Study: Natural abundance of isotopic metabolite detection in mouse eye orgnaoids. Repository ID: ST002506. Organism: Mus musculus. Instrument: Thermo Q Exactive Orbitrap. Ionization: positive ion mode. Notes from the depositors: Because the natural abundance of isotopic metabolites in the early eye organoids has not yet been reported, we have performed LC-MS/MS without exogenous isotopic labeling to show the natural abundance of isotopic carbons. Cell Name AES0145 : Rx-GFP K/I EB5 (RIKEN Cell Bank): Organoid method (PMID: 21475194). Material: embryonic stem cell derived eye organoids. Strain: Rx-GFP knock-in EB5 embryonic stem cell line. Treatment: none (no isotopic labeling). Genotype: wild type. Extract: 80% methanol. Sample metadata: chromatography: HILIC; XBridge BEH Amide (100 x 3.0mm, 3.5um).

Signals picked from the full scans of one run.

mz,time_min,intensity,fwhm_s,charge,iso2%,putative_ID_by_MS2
146.0186,11.88,2.7e7,21,-,-,
123.0551,11.88,7.4e6,21,-,-,
62.9819,11.91,2.0e6,13,-,-,
105.0421,11.93,3.1e7,15,-,-,
83.0603,11.93,4.2e6,21,-,-,
83.0603,11.99,3.2e6,11,-,-,
64.0159,12.04,7.9e7,13,-,-,
104.9922,12.07,1.3e8,23,-,-,
62.9819,12.12,2.3e6,8,-,-,
146.0186,12.15,2.8e7,10,-,-,
202.9690,12.15,5.1e6,232,-,-,
284.9719,12.18,9.3e6,195,1,7,
843.0158,12.18,4.2e6,219,1,8,
366.9746,12.18,3.9e6,163,1,-,
448.9777,12.18,2.5e6,153,-,-,
598.0128,12.18,2.0e6,226,1,5,
530.9809,12.18,1.4e6,163,-,-,
64.0159,12.20,6.6e7,6,-,-,
123.0551,12.20,8.3e6,10,-,-,
516.0103,12.20,3.0e6,226,-,-,
680.0143,12.23,1.6e6,221,-,-,
64.0159,12.26,7.8e7,6,-,-,
77.0700,12.26,7.1e6,179,-,-,
120.9661,12.26,3.5e6,232,-,-,
762.0168,12.26,1.2e6,221,-,-,
123.0551,12.28,7.9e6,31,-,-,
64.0159,12.31,6.2e7,6,-,-,
64.0159,12.39,7.2e7,13,-,-,
104.9922,12.45,1.3e8,15,-,-,
64.0159,12.55,7.4e7,11,-,-,
105.0421,12.58,3.2e7,19,-,-,
146.0187,12.58,2.6e7,27,-,-,
83.0603,12.58,3.8e6,11,-,-,
62.9819,12.58,2.5e6,11,-,-,
268.9923,12.63,2.5e6,11,-,-,
64.0159,12.66,6.8e7,6,-,-,
62.9819,12.74,2.3e6,8,-,-,
64.0159,12.80,7.0e7,8,-,-,
123.0551,12.85,7.2e6,37,-,-,
186.9868,12.85,1.1e6,90,-,-,
64.0159,12.90,7.0e7,6,-,-,
90.0549,13.04,2.4e6,44,-,-,
105.0421,13.06,3.1e7,31,-,-,
62.9819,13.09,2.6e6,11,-,-,
64.0159,13.17,7.5e7,24,-,-,
62.9819,13.39,2.4e6,16,-,-,
123.0552,13.41,7.1e6,29,-,-,
310.0397,13.41,1.1e6,34,-,-,
206.0550,13.44,1.9e6,39,-,-,
228.0368,13.44,1.2e6,39,-,-,
83.0603,13.49,3.1e6,27,-,-,
105.0421,13.52,3.3e7,26,-,-,
146.0186,13.52,2.8e7,39,-,-,
83.0603,13.65,3.0e6,13,-,-,
104.9922,13.68,1.3e8,31,-,-,
146.0187,13.68,2.8e7,29,-,-,
62.9819,13.68,2.6e6,14,-,-,
226.9876,13.71,1.9e7,226,1,-,
292.9592,13.71,1.7e7,216,-,-,
374.9619,13.71,9.2e6,215,-,-,
538.9682,13.71,5.2e6,210,-,-,
434.0071,13.71,4.2e6,227,-,-,
702.9722,13.71,3.2e6,208,-,-,
784.9746,13.71,2.4e6,221,-,-,
516.9861,13.71,1.8e6,213,-,-,
90.0549,13.76,1.9e6,74,-,-,
116.0705,13.79,3.7e6,16,-,-,
64.0159,13.82,8.0e7,11,-,-,
105.0421,13.82,3.5e7,34,-,-,
77.0700,13.82,6.1e6,27,-,-,
83.0603,13.82,2.8e6,6,-,-,
83.0603,13.90,3.0e6,11,-,-,
64.0159,13.92,8.6e7,13,-,-,
64.0159,14.03,7.0e7,8,-,-,
866.9773,14.03,1.7e6,208,-,-,
64.0159,14.06,7.6e7,6,-,-,
123.0551,14.11,7.0e6,40,-,-,
64.0159,14.17,7.7e7,13,-,-,
146.0186,14.17,2.5e7,11,-,-,
104.9922,14.19,1.3e8,13,-,-,
456.9650,14.22,4.7e6,213,-,-,
620.9697,14.22,4.0e6,211,-,-,
567.9883,14.22,2.1e6,187,-,-,
608.9899,14.22,1.2e6,203,-,-,
649.9906,14.22,1.2e6,184,-,-,
83.0603,14.25,2.7e6,19,-,-,
116.0705,14.27,3.3e6,24,-,-,
64.0159,14.38,8.5e7,18,-,-,
83.0603,14.41,2.5e6,10,-,-,
104.9922,14.43,1.4e8,23,1,-,
146.0187,14.43,2.8e7,35,-,-,
135.0027,14.43,6.6e6,10,-,-,
62.9819,14.43,2.6e6,5,-,-,
268.9924,14.51,2.8e6,110,-,-,
526.9874,14.51,2.0e6,190,-,-,
64.0159,14.54,8.5e7,8,-,-,
105.0422,14.57,2.7e7,10,1,-,
64.0159,14.60,8.0e7,6,-,-,
64.0159,14.65,7.4e7,6,-,-,
62.9819,14.65,2.5e6,13,-,-,
104.9922,14.70,1.3e8,29,-,-,
64.0159,14.70,7.9e7,11,-,-,
83.0603,14.73,2.4e6,6,-,-,
64.0159,14.89,7.6e7,23,-,-,
105.0422,14.97,2.7e7,6,-,-,
146.0187,15.00,2.6e7,15,-,-,
62.9819,15.05,3.0e6,10,-,-,
83.0603,15.08,4.4e6,13,-,-,
90.0549,15.11,3.5e6,13,-,-,
77.0700,15.13,1.1e7,19,-,-,
242.9615,15.13,1.5e6,19,-,-,
308.9329,15.13,1.4e6,13,-,-,
376.9411,15.13,1.2e6,11,-,-,
332.9515,15.13,1.2e6,11,-,-,
128.9534,15.16,3.6e7,194,1,1,
265.1116,15.16,4.6e6,10,1,4,
250.9488,15.16,4.2e6,10,1,-,
90.0913,15.16,2.6e6,7,-,-,
210.9563,15.16,2.1e6,11,-,-,
310.0397,15.16,1.2e6,15,1,-,
62.9819,15.19,4.9e6,18,-,-,
144.9273,15.19,3.6e6,20,-,-,
234.9174,15.19,1.6e6,15,-,-,
106.9714,15.19,1.2e6,29,-,-,
83.0603,15.21,5.2e6,8,-,-,
228.0369,15.21,2.5e6,23,1,-,
168.9459,15.21,2.1e6,21,-,-,
206.0551,15.24,8.5e6,31,1,1,
90.0549,15.27,5.4e6,10,-,-,
90.0913,15.32,4.2e6,38,-,-,
64.0159,15.38,7.0e6,36,-,-,
92.0890,15.43,3.0e6,48,-,-,
84.0444,15.43,2.1e6,48,-,-,
90.0549,15.46,5.7e6,40,-,-,
184.0731,15.57,1.5e7,64,1,1,C5H15NO4P+
146.0810,15.57,2.5e6,49,-,-,
203.1500,15.82,6.5e6,43,1,-,
77.0701,15.85,1.2e7,10,-,-,
90.0913,16.01,4.1e6,18,-,-,
92.0890,16.01,3.2e6,33,-,-,
77.0701,16.04,1.3e7,8,-,-,
157.1697,16.15,9.2e6,40,1,1,4-Amino-2;2;6;6-tetramethylpyridine; C9H20N2 [M+H]+
74.0600,16.15,3.6e6,79,-,-,
146.1650,16.21,7.0e6,79,-,-,spermidine; C7H19N3 [M+H]+
134.0906,16.21,2.6e6,95,-,-,
84.0444,16.23,2.2e6,35,-,-,
122.0811,16.26,1.6e6,97,-,-,
77.0701,16.29,1.3e7,10,-,-,
123.0552,16.37,1.5e7,84,-,-,
90.0913,16.37,3.2e6,15,-,-,
152.1011,16.40,1.2e6,99,-,-,
219.0825,16.45,2.5e6,20,1,-,
197.1006,16.48,1.6e7,42,1,-,Arginine; C6H14N4O2 [M+Na]+
83.0603,16.53,5.9e6,20,-,-,
371.2116,16.53,2.2e6,39,1,-,
86.0963,16.56,4.3e6,95,-,-,C5H12N+
74.0600,16.56,3.3e6,15,1,-,
72.0808,16.56,2.9e6,95,-,-,
175.1097,16.56,2.2e6,18,-,-,
70.0652,16.56,1.4e6,16,-,-,
84.0807,16.59,1.8e6,7,-,-,
130.0973,16.62,1.4e6,16,-,-,
349.2297,16.67,5.3e6,45,1,-,C12H29N8O4+
175.1266,16.67,3.1e6,55,-,-,
175.1186,16.70,4.4e8,47,1,-,Arginine; C6H14N4O2 [M+H]+
77.0701,16.70,1.4e7,10,-,-,
176.1162,16.70,6.0e6,60,1,-,
83.0603,16.70,5.4e6,20,-,-,
86.0963,16.70,4.7e6,16,-,-,C5H12N+
129.1021,16.70,4.3e6,8,1,2,
90.0913,16.70,3.7e6,20,-,-,
72.0808,16.70,2.8e6,16,-,-,
84.0807,16.78,7.4e6,8,-,-,
129.1021,16.80,6.3e6,7,1,1,
175.1108,16.80,3.1e6,24,-,-,
175.1250,16.80,2.5e6,45,-,-,
147.1063,16.80,2.3e6,15,-,-,
177.1225,16.80,1.4e6,58,1,-,
158.0922,16.83,1.4e6,52,1,-,
130.0862,16.86,1.1e8,58,-,-,C6H12NO2+
123.0552,16.86,1.4e7,47,-,-,
134.0906,16.86,2.5e6,29,-,-,
175.1289,16.86,1.1e6,50,-,-,
147.1205,16.86,1.1e6,37,1,-,
147.1126,16.89,3.7e8,60,1,-,
175.1112,16.89,2.9e6,50,-,-,
148.1097,16.91,2.8e6,62,-,-,
147.1187,16.94,2.7e6,50,-,-,
147.1174,17.05,2.4e6,23,-,-,
84.0807,17.08,1.1e7,23,-,-,
83.0603,17.08,5.3e6,15,-,-,
72.0808,17.08,2.8e6,26,-,-,
122.0811,17.08,1.6e6,55,-,-,
175.1123,17.10,2.8e6,18,-,-,
70.0652,17.10,1.3e6,10,-,-,
169.0944,17.10,1.3e6,62,-,-,
131.0895,17.13,7.5e6,52,1,-,
191.0763,17.13,3.5e6,39,1,-,
229.1029,17.13,1.2e6,73,-,-,
246.1808,17.16,8.3e6,44,1,1,C11H24N3O3+
189.1594,17.16,7.2e6,57,-,-,C9H21N2O2+
74.0600,17.16,3.5e6,36,-,-,
92.0890,17.18,2.8e6,52,-,-,
70.0652,17.21,1.4e6,10,-,-,
175.1186,17.24,3.0e8,31,-,-,Arginine; C6H14N4O2 [M+H]+
84.0807,17.24,1.0e7,46,-,-,C5H10N+
90.0912,17.26,3.0e6,8,-,-,
114.0662,17.32,1.3e7,284,-,-,
129.1021,17.32,5.0e6,6,-,-,
86.0963,17.32,4.1e6,13,-,-,
83.0603,17.35,5.0e6,11,-,-,
123.0552,17.37,1.4e7,18,-,-,
134.0906,17.37,2.4e6,23,-,-,
147.1070,17.37,1.9e6,26,-,-,
90.0913,17.40,4.6e6,24,-,-,
74.0600,17.40,3.7e6,39,1,-,
70.0652,17.40,1.4e6,6,1,-,
83.0603,17.48,5.2e6,15,-,-,
70.0652,17.48,1.4e6,11,-,-,
77.0700,17.54,1.5e7,23,-,-,
357.2487,17.56,3.3e6,42,1,-,
134.0905,17.62,2.4e6,8,-,-,
123.0552,17.70,1.4e7,71,-,-,
129.1022,17.70,3.7e6,21,-,-,
147.1076,17.70,1.2e6,13,-,-,
90.0549,17.75,6.7e6,20,-,-,
70.0652,17.75,1.2e6,10,-,-,
77.0700,17.78,1.5e7,16,-,-,
175.1187,17.94,7.3e7,18,-,-,Arginine; C6H14N4O2 [M+H]+
77.0701,17.97,1.6e7,11,-,-,
90.0913,17.97,4.5e6,23,-,-,
90.0549,18.00,7.0e6,13,-,-,
86.0963,18.03,4.5e6,74,-,-,C5H12N+
369.2487,18.05,1.7e6,36,1,-,
269.1621,18.05,1.1e6,30,1,-,
83.0603,18.14,6.4e6,33,-,-,
90.0913,18.16,4.9e6,25,-,-,
77.0701,18.19,1.7e7,20,-,-,
83.0603,18.38,5.8e6,7,-,-,
83.0603,18.49,6.3e6,7,-,-,
90.0913,18.49,4.8e6,7,-,-,
77.0701,18.52,2.3e7,21,-,-,
92.0890,18.52,4.3e6,84,-,-,
90.0913,18.60,5.0e6,7,-,-,
146.0811,18.63,4.2e6,85,-,-,C6H12NO3+
132.1018,18.66,4.0e7,251,-,-,C6H14NO2+
130.0862,18.71,5.5e6,8,-,-,C6H12NO2+
90.0913,18.71,5.0e6,10,-,-,
90.0550,18.82,8.0e6,12,-,-,
134.0906,18.82,2.9e6,74,-,-,
77.0701,18.85,2.5e7,18,-,-,
116.0705,18.85,1.4e7,226,-,-,C5H10NO2+
90.0913,18.90,6.3e6,10,-,-,
146.0811,19.01,4.9e6,23,-,-,C6H12NO3+
77.0700,19.12,2.6e7,5,-,-,
116.0706,19.12,1.5e7,23,-,-,C5H10NO2+
77.0701,19.21,2.4e7,15,-,-,
146.0811,19.21,5.5e6,31,-,-,C6H12NO3+
92.0890,19.26,5.1e6,56,-,-,
77.0701,19.29,2.3e7,16,-,-,
90.0913,19.34,5.8e6,18,-,-,
206.1517,19.45,1.1e7,31,2,-,
83.0603,19.54,7.4e6,25,-,-,
165.0507,19.54,4.8e6,148,-,-,
132.1018,19.56,3.7e7,28,-,-,C6H14NO2+
116.0706,19.65,1.4e7,28,-,-,C5H10NO2+
90.0549,19.65,9.1e6,25,-,-,
90.0913,19.65,6.0e6,10,-,-,
77.0701,19.67,2.7e7,23,-,-,
134.0906,19.67,3.2e6,51,-,-,
132.1018,19.78,3.5e7,13,-,-,C6H14NO2+
116.0706,19.78,1.3e7,13,-,-,
90.0913,19.78,6.4e6,16,-,-,
83.0603,19.89,7.7e6,10,-,-,
90.0549,19.97,7.5e6,8,-,-,
83.0603,20.06,7.5e6,7,-,-,
77.0701,20.19,2.4e7,7,-,-,
116.0705,20.36,1.5e7,56,-,-,
90.0549,20.36,9.9e6,13,-,-,
77.0700,20.47,3.1e7,22,-,-,
90.0913,20.47,8.4e6,25,-,-,
134.0906,20.58,3.9e6,56,-,-,
90.0549,20.69,9.3e6,15,-,-,
90.0913,20.77,9.6e6,12,-,-,
